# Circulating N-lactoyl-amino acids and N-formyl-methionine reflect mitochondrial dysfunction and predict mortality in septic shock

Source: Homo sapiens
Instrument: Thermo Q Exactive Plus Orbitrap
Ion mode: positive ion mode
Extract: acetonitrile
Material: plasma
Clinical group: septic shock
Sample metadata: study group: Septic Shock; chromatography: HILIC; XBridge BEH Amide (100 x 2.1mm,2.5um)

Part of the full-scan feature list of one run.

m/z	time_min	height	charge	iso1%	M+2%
342.212	4.11	1.2e5	-	-	-
436.122	4.11	9.4e4	-	-	-
176.139	4.11	9.2e4	-	-	-
627.339	4.11	8.2e4	-	-	-
446.276	4.11	6.8e4	-	-	-
284.023	4.11	6.7e4	-	-	-
781.269	4.11	6.3e4	-	-	-
501.198	4.11	6.2e4	-	-	-
107.049	4.13	1.5e6	1	7	-
175.079	4.13	1.3e6	1	10	-
210.050	4.13	1.2e6	1	15	-
851.005	4.13	1.1e6	1	29	37
94.065	4.13	9.4e5	-	-	-
136.076	4.13	6.7e5	-	-	-
253.056	4.13	5.1e5	-	-	-
85.028	4.13	5.1e5	-	-	-
578.338	4.13	4.3e5	-	-	-
455.177	4.13	3.2e5	-	-	-
93.070	4.13	2.2e5	-	-	-
617.331	4.13	1.6e5	-	-	-
115.075	4.13	1.4e5	-	-	-
765.333	4.13	1.2e5	-	-	-
282.052	4.13	1.2e5	-	-	-
71.049	4.13	1.1e5	-	-	-
228.027	4.13	1.0e5	-	-	-
170.092	4.13	6.7e4	-	-	-
446.192	4.15	1.3e6	1	24	-
534.312	4.15	1.2e6	1	28	-
339.166	4.15	1.0e6	-	-	-
646.416	4.15	9.5e5	1	41	-
513.299	4.15	6.1e5	1	32	-
247.048	4.15	5.8e5	-	-	-
130.050	4.15	5.2e5	-	-	-
302.196	4.15	4.5e5	-	-	-
651.371	4.15	4.5e5	1	34	-
593.333	4.15	4.1e5	1	55	-
275.124	4.15	4.1e5	-	-	-
214.144	4.15	3.7e5	-	-	-
707.908	4.15	3.1e5	-	-	-
794.469	4.15	3.0e5	1	60	-
234.167	4.15	2.7e5	-	-	-
702.952	4.15	2.6e5	-	-	-
86.060	4.15	2.5e5	-	-	-
470.095	4.15	2.4e5	-	-	-
160.097	4.15	2.4e5	-	-	-
144.102	4.15	2.4e5	-	-	-
120.045	4.15	2.2e5	-	-	-
297.106	4.15	2.1e5	-	-	-
155.045	4.15	2.0e5	-	-	-
397.111	4.15	1.9e5	-	-	-
503.121	4.15	1.7e5	-	-	-
723.881	4.15	1.6e5	-	-	-
173.081	4.15	1.6e5	-	-	-
233.152	4.15	1.5e5	-	-	-
399.326	4.15	1.5e5	-	-	-
236.171	4.15	1.5e5	-	-	-
249.102	4.15	1.3e5	-	-	-
685.924	4.15	1.3e5	-	-	-
146.081	4.15	1.3e5	-	-	-
704.949	4.15	1.3e5	-	-	-
254.136	4.15	1.2e5	-	-	-
147.076	4.15	1.1e5	-	-	-
306.189	4.15	1.0e5	-	-	-
371.124	4.15	9.6e4	-	-	-
220.108	4.15	9.3e4	-	-	-
417.336	4.15	9.0e4	-	-	-
782.568	4.15	6.8e4	-	-	-
286.086	4.17	3.5e5	-	-	-
451.136	4.17	3.4e5	1	23	-
276.108	4.17	2.9e5	-	-	-
215.049	4.17	2.7e5	-	-	-
261.094	4.17	2.5e5	-	-	-
591.317	4.17	2.5e5	-	-	-
135.003	4.17	1.4e5	-	-	-
629.389	4.17	1.3e5	-	-	-
158.118	4.17	1.2e5	-	-	-
257.155	4.17	1.2e5	-	-	-
477.213	4.17	9.9e4	-	-	-
654.229	4.17	9.3e4	-	-	-
495.242	4.17	9.2e4	-	-	-
291.031	4.17	9.2e4	-	-	-
659.328	4.17	9.1e4	-	-	-
175.119	4.17	7.6e4	-	-	-
268.090	4.19	6.4e5	-	-	-
216.044	4.19	5.7e5	-	-	-
284.064	4.19	2.0e5	-	-	-
238.025	4.19	2.0e5	-	-	-
213.087	4.19	1.8e5	-	-	-
344.194	4.19	1.2e5	-	-	-
138.013	4.19	9.6e4	-	-	-
412.208	4.19	9.0e4	-	-	-
112.051	4.19	7.9e4	-	-	-
219.098	4.19	7.5e4	-	-	-
304.161	4.21	6.5e5	-	-	-
176.066	4.21	3.4e5	-	-	-
326.146	4.21	3.0e5	-	-	-
245.092	4.21	2.2e5	-	-	-
287.160	4.21	1.8e5	-	-	-
385.207	4.21	1.8e5	-	-	-
257.100	4.21	1.5e5	-	-	-
423.163	4.21	1.5e5	-	-	-
495.147	4.21	1.4e5	-	-	-
451.215	4.21	1.4e5	-	-	-
153.066	4.21	1.0e5	-	-	-
248.113	4.21	8.3e4	-	-	-
693.334	4.21	6.6e4	-	-	-
263.103	4.23	1.4e6	1	13	-
815.817	4.23	5.9e5	-	-	-
407.189	4.23	5.7e5	1	17	-
502.117	4.23	5.6e5	-	-	-
115.087	4.23	4.9e5	-	-	-
981.951	4.23	4.2e5	1	30	-
158.093	4.23	3.2e5	-	-	-
511.284	4.23	2.9e5	-	-	-
489.299	4.23	2.0e5	1	38	-
312.116	4.23	1.4e5	-	-	-
137.071	4.23	1.3e5	-	-	-
289.070	4.23	9.9e4	-	-	-
311.147	4.23	9.1e4	-	-	-
229.191	4.23	7.5e4	-	-	-
801.848	4.23	6.9e4	-	-	-
290.135	4.25	1.1e6	1	12	-
305.186	4.25	5.8e5	-	-	-
88.318	4.25	5.7e5	-	-	-
341.181	4.25	5.6e5	-	-	-
985.947	4.25	4.0e5	1	28	-
379.136	4.25	3.5e5	-	-	-
248.043	4.25	2.3e5	-	-	-
188.092	4.25	2.3e5	-	-	-
88.430	4.25	2.2e5	-	-	-
577.226	4.25	1.4e5	-	-	-
104.769	4.25	1.1e5	-	-	-
250.038	4.25	1.0e5	-	-	-
399.233	4.25	9.3e4	-	-	-
475.110	4.25	8.1e4	-	-	-
761.302	4.25	8.1e4	-	-	-
408.179	4.25	7.3e4	-	-	-
100.993	4.27	1.2e6	-	-	-
188.067	4.27	8.5e5	-	-	-
428.249	4.27	7.1e5	-	-	-
173.129	4.27	4.2e5	-	-	-
260.070	4.27	2.7e5	-	-	-
335.110	4.27	2.6e5	-	-	-
472.275	4.27	2.6e5	-	-	-
101.105	4.27	2.5e5	-	-	-
402.285	4.27	1.7e5	-	-	-
227.089	4.27	1.6e5	-	-	-
154.084	4.27	1.5e5	-	-	-
366.187	4.27	1.4e5	-	-	-
898.935	4.27	1.0e5	-	-	-
150.077	4.27	1.0e5	-	-	-
97.076	4.27	6.5e4	-	-	-
113.071	4.27	6.5e4	-	-	-
258.054	4.29	1.2e6	-	-	-
86.427	4.29	1.2e6	-	-	-
212.103	4.29	7.8e5	-	-	-
88.431	4.29	5.5e5	-	-	-
132.066	4.29	4.3e5	-	-	-
286.060	4.29	2.9e5	-	-	-
90.055	4.29	2.7e5	-	-	-
190.107	4.29	2.3e5	-	-	-
822.919	4.29	1.7e5	-	-	-
86.539	4.29	1.6e5	-	-	-
250.082	4.29	1.6e5	-	-	-
558.882	4.29	1.6e5	-	-	-
355.207	4.29	1.4e5	-	-	-
313.931	4.29	1.4e5	-	-	-
891.941	4.29	1.4e5	-	-	-
301.118	4.29	1.1e5	-	-	-
198.719	4.29	9.6e4	-	-	-
286.115	4.29	8.5e4	-	-	-
837.891	4.29	8.0e4	-	-	-
88.542	4.29	7.0e4	-	-	-
230.139	4.31	4.5e5	-	-	-
560.307	4.31	4.5e5	1	39	-
402.112	4.31	1.4e5	-	-	-
331.227	4.31	1.3e5	-	-	-
202.108	4.31	1.1e5	-	-	-
327.155	4.31	1.1e5	-	-	-
262.165	4.31	9.4e4	-	-	-
186.112	4.33	1.0e6	1	11	-
245.077	4.33	9.2e5	-	-	-
128.071	4.33	6.1e5	-	-	-
384.223	4.33	5.7e5	-	-	-
324.058	4.33	5.5e5	-	-	-
291.084	4.33	4.2e5	-	-	-
125.004	4.33	3.9e5	-	-	-
368.048	4.33	3.5e5	-	-	-
598.088	4.33	2.9e5	1	24	-
156.023	4.33	2.7e5	-	-	-
167.027	4.33	2.7e5	-	-	-
352.053	4.33	2.7e5	-	-	-
209.056	4.33	2.4e5	-	-	-
263.139	4.33	2.4e5	-	-	-
192.102	4.33	2.1e5	-	-	-
184.528	4.33	1.9e5	-	-	-
277.045	4.33	1.4e5	-	-	-
120.281	4.33	1.2e5	-	-	-
177.069	4.33	1.2e5	-	-	-
140.999	4.33	1.2e5	-	-	-
197.111	4.33	9.7e4	-	-	-
604.108	4.33	9.6e4	-	-	-
487.284	4.33	9.0e4	-	-	-
182.026	4.33	7.0e4	-	-	-
244.064	4.35	5.0e5	-	-	-
279.156	4.35	3.9e5	-	-	-
539.185	4.35	3.5e5	-	-	-
160.043	4.35	3.3e5	-	-	-
116.034	4.35	3.2e5	-	-	-
546.254	4.35	3.1e5	-	-	-
454.096	4.35	2.9e5	-	-	-
289.060	4.35	2.8e5	-	-	-
344.137	4.35	2.0e5	-	-	-
210.021	4.35	2.0e5	-	-	-
909.915	4.35	1.9e5	-	-	-
89.071	4.35	1.9e5	-	-	-
134.058	4.35	1.5e5	-	-	-
224.116	4.35	1.0e5	-	-	-
618.385	4.35	9.8e4	-	-	-
112.022	4.35	8.1e4	-	-	-
551.210	4.35	8.0e4	-	-	-
308.064	4.35	6.6e4	-	-	-
302.196	4.37	1.2e6	1	19	-
220.118	4.37	1.1e6	-	-	-
155.043	4.37	9.8e5	1	6	-
199.001	4.37	8.6e5	1	6	40
304.162	4.37	7.5e5	-	-	-
519.088	4.37	5.5e5	-	-	-
159.149	4.37	3.5e5	-	-	-
220.129	4.37	2.8e5	-	-	-
615.374	4.37	2.5e5	-	-	-
203.116	4.37	2.3e5	-	-	-
287.096	4.37	2.1e5	-	-	-
448.113	4.37	1.6e5	-	-	-
610.359	4.37	1.4e5	-	-	-
931.896	4.37	1.3e5	-	-	-
115.050	4.37	1.2e5	-	-	-
400.269	4.37	1.1e5	-	-	-
264.155	4.37	1.1e5	-	-	-
230.150	4.37	1.0e5	-	-	-
948.950	4.37	1.0e5	-	-	-
390.009	4.37	8.8e4	-	-	-
288.181	4.37	8.6e4	-	-	-
71.060	4.37	7.5e4	-	-	-
89.035	4.37	6.5e4	-	-	-
226.128	4.39	6.7e5	-	-	-
152.071	4.39	6.3e5	1	8	-
142.086	4.39	5.9e5	-	-	-
87.055	4.39	3.7e5	-	-	-
189.073	4.39	3.5e5	-	-	-
632.400	4.39	3.3e5	1	45	-
111.053	4.39	3.3e5	-	-	-
163.096	4.39	3.1e5	-	-	-
171.017	4.39	2.9e5	-	-	-
340.196	4.39	2.4e5	-	-	-
254.160	4.39	2.1e5	-	-	-
159.113	4.39	2.1e5	-	-	-
224.100	4.39	1.9e5	-	-	-
385.310	4.39	1.8e5	-	-	-
403.320	4.39	1.7e5	-	-	-
247.106	4.39	1.5e5	-	-	-
103.039	4.39	9.8e4	-	-	-
444.260	4.39	9.4e4	-	-	-
637.356	4.39	9.4e4	-	-	-
268.090	4.41	1.2e6	1	13	-
182.079	4.41	1.1e6	-	-	-
291.191	4.41	9.1e5	-	-	-
301.096	4.41	7.2e5	-	-	-
161.100	4.41	4.5e5	-	-	-
284.064	4.41	3.6e5	-	-	-
274.165	4.41	2.2e5	-	-	-
234.134	4.41	2.1e5	-	-	-
321.181	4.41	1.8e5	-	-	-
279.134	4.41	1.3e5	-	-	-
350.078	4.41	1.3e5	-	-	-
237.087	4.41	1.2e5	-	-	-
158.129	4.41	1.0e5	-	-	-
205.155	4.41	1.0e5	-	-	-
243.134	4.41	9.1e4	-	-	-
288.101	4.43	1.3e6	1	9	-
72.081	4.43	8.7e5	1	6	-
221.092	4.43	4.2e5	-	-	-
800.846	4.43	3.4e5	-	-	-
348.238	4.43	2.4e5	-	-	-
87.094	4.43	2.2e5	-	-	-
293.136	4.43	1.2e5	-	-	-
292.174	4.43	9.1e4	-	-	-
115.075	4.43	9.0e4	-	-	-
250.038	4.43	8.3e4	-	-	-
104.107	4.44	1.5e6	-	-	-
188.128	4.44	1.4e6	1	8	-
199.064	4.44	9.6e5	1	7	-
221.045	4.44	6.7e5	-	-	-
260.070	4.44	5.2e5	-	-	-
815.817	4.44	4.7e5	1	21	-
158.081	4.44	4.6e5	-	-	-
88.076	4.44	4.5e5	-	-	-
267.059	4.44	4.2e5	-	-	-
156.065	4.44	3.4e5	-	-	-
176.066	4.44	3.4e5	-	-	-
275.124	4.44	3.2e5	-	-	-
928.922	4.44	2.5e5	-	-	-
262.140	4.44	2.1e5	-	-	-
174.076	4.44	2.0e5	-	-	-
275.081	4.44	1.7e5	-	-	-
297.106	4.44	1.6e5	-	-	-
475.247	4.44	1.5e5	-	-	-
430.161	4.44	1.3e5	-	-	-
857.801	4.44	1.3e5	-	-	-
131.083	4.44	1.2e5	-	-	-
677.339	4.44	1.2e5	-	-	-
197.078	4.44	1.2e5	-	-	-
171.113	4.44	1.1e5	-	-	-
96.044	4.44	9.4e4	-	-	-
82.065	4.44	9.3e4	-	-	-
165.014	4.44	8.7e4	-	-	-
111.055	4.44	6.7e4	-	-	-
194.079	4.46	7.9e5	-	-	-
370.085	4.46	6.6e5	-	-	-
102.091	4.46	4.6e5	-	-	-
492.143	4.46	4.2e5	1	21	-
353.192	4.46	4.0e5	1	20	-
470.095	4.46	3.6e5	-	-	-
188.176	4.46	3.2e5	-	-	-
317.091	4.46	3.0e5	-	-	-
258.054	4.46	2.8e5	-	-	-
475.110	4.46	2.2e5	-	-	-
392.067	4.46	2.0e5	-	-	-
164.071	4.46	2.0e5	-	-	-
359.124	4.46	1.9e5	-	-	-
182.081	4.46	1.8e5	-	-	-
196.058	4.46	1.8e5	-	-	-
346.173	4.46	1.5e5	-	-	-
157.072	4.46	1.3e5	-	-	-
386.060	4.46	9.8e4	-	-	-
302.099	4.46	9.7e4	-	-	-
203.081	4.46	8.6e4	-	-	-
98.071	4.46	8.3e4	-	-	-
274.201	4.46	7.9e4	-	-	-
143.082	4.46	6.5e4	-	-	-
222.097	4.48	1.2e6	1	8	4
192.123	4.48	6.3e5	-	-	-
138.055	4.48	4.9e5	-	-	-
129.102	4.48	4.6e5	-	-	-
199.058	4.48	3.6e5	-	-	-
206.040	4.48	2.2e5	-	-	-
208.094	4.48	1.9e5	-	-	-
497.092	4.48	1.7e5	1	32	-
120.066	4.48	1.1e5	-	-	-
346.222	4.48	9.8e4	-	-	-
242.113	4.48	8.7e4	-	-	-
99.067	4.48	8.1e4	-	-	-
951.910	4.48	7.9e4	-	-	-
80.948	4.48	6.3e4	-	-	-
262.038	4.50	1.2e6	1	9	-
277.176	4.50	9.3e5	-	-	-
184.058	4.50	8.5e5	-	-	-
465.169	4.50	7.0e5	-	-	-
186.076	4.50	6.9e5	-	-	-
162.076	4.50	6.5e5	-	-	-
175.058	4.50	5.7e5	-	-	-
104.071	4.50	4.7e5	-	-	-
230.139	4.50	4.2e5	-	-	-
104.992	4.50	2.6e5	-	-	-
126.055	4.50	1.9e5	-	-	-
165.076	4.50	1.9e5	-	-	-
182.102	4.50	1.8e5	-	-	-
120.102	4.50	1.5e5	-	-	-
128.954	4.50	1.4e5	-	-	-
285.106	4.50	9.3e4	-	-	-
376.132	4.50	8.6e4	-	-	-
275.160	4.50	8.0e4	-	-	-
139.988	4.50	7.2e4	-	-	-
132.066	4.52	1.4e6	-	-	-
187.058	4.52	9.9e5	-	-	-
926.912	4.52	9.3e5	1	31	-
154.047	4.52	8.9e5	-	-	-
102.055	4.52	6.2e5	-	-	-
184.037	4.52	6.2e5	-	-	-
167.082	4.52	3.5e5	-	-	-
191.139	4.52	3.0e5	-	-	-
306.002	4.52	2.6e5	-	-	-
121.040	4.52	2.5e5	-	-	-
158.118	4.52	2.4e5	-	-	-
408.099	4.52	2.0e5	-	-	-
190.045	4.52	2.0e5	-	-	-
148.114	4.52	2.0e5	-	-	-
90.055	4.52	1.5e5	-	-	-
87.057	4.52	1.4e5	-	-	-
284.020	4.52	1.3e5	-	-	-
215.064	4.52	1.3e5	-	-	-
127.087	4.52	1.1e5	-	-	-
548.233	4.52	1.0e5	-	-	-
87.044	4.52	9.8e4	-	-	-
283.140	4.52	9.7e4	-	-	-
72.044	4.52	9.3e4	-	-	-
229.191	4.52	8.9e4	-	-	-
73.076	4.52	8.6e4	-	-	-
144.066	4.54	7.6e5	-	-	-
85.028	4.54	5.2e5	-	-	-
